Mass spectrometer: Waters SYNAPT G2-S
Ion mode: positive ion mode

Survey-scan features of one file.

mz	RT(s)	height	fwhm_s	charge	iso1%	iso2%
171.152	1424	4.5e2	2	-	-	-
448.255	1424	4.0e2	1	-	-	-
465.382	1424	3.1e2	9	-	-	-
483.408	1425	4.6e2	3	-	-	-
309.329	1425	3.4e2	11	-	-	-
198.163	1425	3.2e2	2	-	-	-
268.264	1425	3.0e2	4	-	-	-
371.232	1425	2.9e2	4	-	-	-
336.315	1425	2.7e2	2	-	-	-
386.750	1425	3.8e2	3	-	-	-
421.360	1425	3.2e2	3	-	-	-
348.329	1425	2.9e2	3	-	-	-
452.398	1425	2.6e2	5	-	-	-
503.286	1425	2.5e2	3	-	-	-
351.907	1426	3.9e2	7	-	-	-
391.289	1426	3.4e2	7	-	-	-
485.316	1426	2.6e2	4	-	-	-
746.561	1426	3.9e2	2	-	-	-
925.267	1426	3.9e2	3	-	-	-
492.284	1426	4.5e2	3	-	-	-
240.235	1426	4.3e2	15	-	-	-
342.726	1426	3.6e2	2	-	-	-
315.571	1426	3.0e2	3	-	-	-
331.212	1426	2.9e2	2	-	-	-
561.339	1426	2.9e2	5	-	-	-
279.095	1426	2.7e2	5	-	-	-
399.313	1426	4.9e2	3	-	-	-
760.543	1426	3.5e2	1	-	-	-
331.718	1426	3.5e2	9	-	-	-
290.893	1426	3.3e2	2	-	-	-
443.346	1426	2.6e2	2	-	-	-
292.141	1426	3.8e2	3	-	-	-
389.294	1426	3.7e2	3	-	-	-
595.366	1426	3.4e2	3	-	-	-
388.182	1426	3.2e2	6	-	-	-
1054.354	1427	5.1e2	9	-	-	-
505.328	1427	3.9e2	4	-	-	-
196.920	1427	2.6e2	9	-	-	-
607.357	1427	4.1e2	2	-	-	-
330.323	1427	3.9e2	1	-	-	-
429.321	1427	3.7e2	2	-	-	-
1054.365	1427	5.1e2	3	-	-	-
487.364	1427	4.6e2	4	-	-	-
268.267	1427	4.6e2	11	-	-	-
448.255	1427	4.4e2	4	-	-	-
352.242	1427	4.1e2	2	-	-	-
387.253	1427	3.7e2	2	-	-	-
514.414	1427	3.5e2	3	-	-	-
449.254	1427	3.4e2	2	-	-	-
572.466	1427	2.6e2	7	-	-	-
514.298	1428	4.6e2	4	-	-	-
503.300	1428	4.2e2	5	1	52	-
899.364	1428	3.4e2	2	-	-	-
615.496	1428	4.3e2	2	-	-	-
283.266	1428	3.1e2	2	-	-	-
728.421	1428	2.7e2	3	-	-	-
463.251	1428	3.9e2	6	-	-	-
319.289	1428	3.8e2	3	-	-	-
633.356	1428	3.2e2	5	-	-	-
327.375	1428	3.0e2	2	-	-	-
827.581	1428	2.7e2	4	-	-	-
517.285	1428	2.7e2	2	-	-	-
828.563	1428	2.6e2	3	-	-	-
575.417	1428	2.7e2	1	-	-	-
443.335	1429	3.7e2	2	-	-	-
463.314	1429	4.0e2	7	-	-	-
703.543	1429	2.9e2	2	-	-	-
503.290	1429	2.7e2	2	-	-	-
544.322	1429	4.5e2	1	-	-	-
760.535	1429	4.0e2	5	-	-	-
421.236	1429	2.9e2	6	-	-	-
320.297	1429	2.9e2	4	-	-	-
199.183	1429	2.7e2	3	-	-	-
485.316	1430	4.1e2	2	-	-	-
240.237	1430	3.5e2	2	-	-	-
679.425	1430	3.0e2	3	-	-	-
493.285	1430	2.6e2	3	-	-	-
762.532	1430	4.6e2	2	-	-	-
477.266	1430	3.6e2	10	-	-	-
421.357	1430	4.1e2	2	-	-	-
895.227	1430	3.9e2	2	-	-	-
337.290	1430	3.9e2	8	-	-	-
505.323	1430	3.5e2	4	-	-	-
728.429	1430	3.3e2	3	-	-	-
429.286	1430	3.1e2	3	-	-	-
727.433	1430	2.9e2	2	-	-	-
505.279	1430	2.8e2	2	-	-	-
319.285	1430	2.7e2	2	-	-	-
575.422	1430	2.6e2	3	-	-	-
828.571	1430	4.0e2	3	-	-	-
691.355	1430	3.5e2	4	-	-	-
342.726	1430	2.7e2	2	-	-	-
512.419	1430	2.7e2	6	-	-	-
331.214	1431	4.9e2	3	-	-	-
361.370	1431	4.3e2	8	-	-	-
331.723	1431	3.5e2	3	-	-	-
308.710	1431	3.4e2	9	-	-	-
286.343	1431	3.2e2	5	-	-	-
527.442	1431	5.0e2	6	-	-	-
262.984	1431	3.4e2	5	-	-	-
1052.332	1431	3.3e2	3	-	-	-
561.339	1431	2.5e2	8	-	-	-
505.273	1432	4.7e2	5	1	32	-
659.514	1432	3.4e2	8	-	-	-
523.307	1432	3.4e2	9	-	-	-
572.470	1432	2.9e2	5	-	-	-
300.348	1432	2.7e2	5	-	-	-
337.363	1432	3.7e2	3	-	-	-
960.226	1432	3.0e2	3	-	-	-
605.405	1433	4.6e2	4	-	-	-
327.379	1433	4.1e2	3	-	-	-
268.267	1433	4.6e2	7	-	-	-
727.430	1433	5.0e2	5	-	-	-
925.270	1433	2.9e2	7	-	-	-
628.503	1433	2.8e2	7	-	-	-
124.026	1433	3.0e2	6	-	-	-
517.288	1433	3.0e2	6	-	-	-
448.254	1435	4.3e2	4	-	-	-
274.183	1435	2.6e2	4	-	-	-
607.358	1436	5.1e2	18	-	-	-
282.281	1436	2.7e2	6	-	-	-
945.248	1436	4.9e2	8	-	-	-
762.524	1436	4.1e2	7	-	-	-
485.318	1436	3.7e2	5	-	-	-
633.349	1436	3.1e2	6	-	-	-
505.320	1436	3.0e2	1	-	-	-
286.339	1436	2.9e2	5	-	-	-
558.325	1436	4.4e2	7	-	-	-
1054.365	1436	4.0e2	5	-	-	-
492.285	1436	4.3e2	13	-	-	-
391.288	1436	2.6e2	2	-	-	-
447.276	1437	3.1e2	12	-	-	-
125.109	1437	3.0e2	2	-	-	-
655.415	1437	3.0e2	6	-	-	-
1031.341	1437	2.8e2	4	-	-	-
315.570	1437	2.6e2	1	-	-	-
330.323	1437	2.5e2	6	-	-	-
308.712	1437	4.2e2	3	-	-	-
342.724	1437	3.6e2	7	-	-	-
431.315	1437	2.7e2	2	-	-	-
139.124	1437	2.7e2	4	-	-	-
570.468	1437	5.1e2	3	-	-	-
519.328	1437	3.1e2	1	-	-	-
538.362	1437	3.0e2	2	-	-	-
199.182	1437	2.9e2	1	-	-	-
618.342	1437	4.6e2	11	-	-	-
335.345	1437	4.1e2	13	-	-	-
760.536	1437	4.0e2	4	-	-	-
577.340	1437	2.8e2	9	-	-	-
728.431	1437	2.7e2	3	-	-	-
505.272	1438	4.2e2	3	-	-	-
309.330	1438	3.3e2	2	-	-	-
286.341	1438	2.6e2	2	-	-	-
543.320	1438	5.1e2	10	-	-	-
617.345	1438	5.0e2	2	-	-	-
654.412	1438	4.6e2	2	-	-	-
513.316	1438	3.8e2	15	-	-	-
658.512	1438	3.8e2	2	-	-	-
139.126	1438	3.4e2	1	-	-	-
337.289	1438	4.6e2	1	-	-	-
488.351	1438	4.0e2	3	-	-	-
577.326	1438	3.2e2	2	-	-	-
262.982	1439	2.6e2	1	-	-	-
352.241	1439	3.8e2	9	-	-	-
504.433	1439	2.5e2	4	-	-	-
605.404	1439	3.2e2	2	-	-	-
431.315	1439	2.8e2	2	-	-	-
305.894	1440	3.7e2	2	-	-	-
760.543	1440	4.8e2	4	-	-	-
326.364	1440	3.2e2	3	-	-	-
1032.376	1440	3.7e2	4	-	-	-
325.213	1440	3.8e2	2	-	-	-
282.281	1440	3.5e2	17	-	-	-
139.124	1440	3.3e2	4	-	-	-
654.406	1441	4.9e2	2	-	-	-
292.140	1441	4.1e2	3	-	-	-
327.915	1441	3.8e2	3	-	-	-
413.275	1441	3.4e2	3	-	-	-
605.408	1441	3.5e2	2	-	-	-
368.428	1442	4.1e2	3	-	-	-
898.364	1442	3.7e2	10	-	-	-
431.313	1442	2.9e2	4	-	-	-
544.323	1442	2.6e2	7	-	-	-
702.542	1442	4.9e2	3	-	-	-
761.511	1442	4.1e2	4	-	-	-
543.316	1443	3.7e2	1	-	-	-
658.520	1443	3.6e2	3	-	-	-
291.226	1443	2.6e2	9	-	-	-
558.327	1443	5.0e2	3	-	-	-
492.286	1443	4.2e2	5	-	-	-
171.114	1443	3.5e2	5	-	-	-
429.323	1443	2.7e2	3	-	-	-
617.331	1443	3.5e2	2	-	-	-
806.560	1443	3.1e2	3	1	78	-
280.283	1443	2.8e2	5	-	-	-
447.275	1443	2.8e2	2	-	-	-
945.249	1443	4.2e2	1	-	-	-
279.096	1443	3.4e2	6	-	-	-
315.217	1443	3.0e2	2	-	-	-
330.323	1443	2.8e2	8	-	-	-
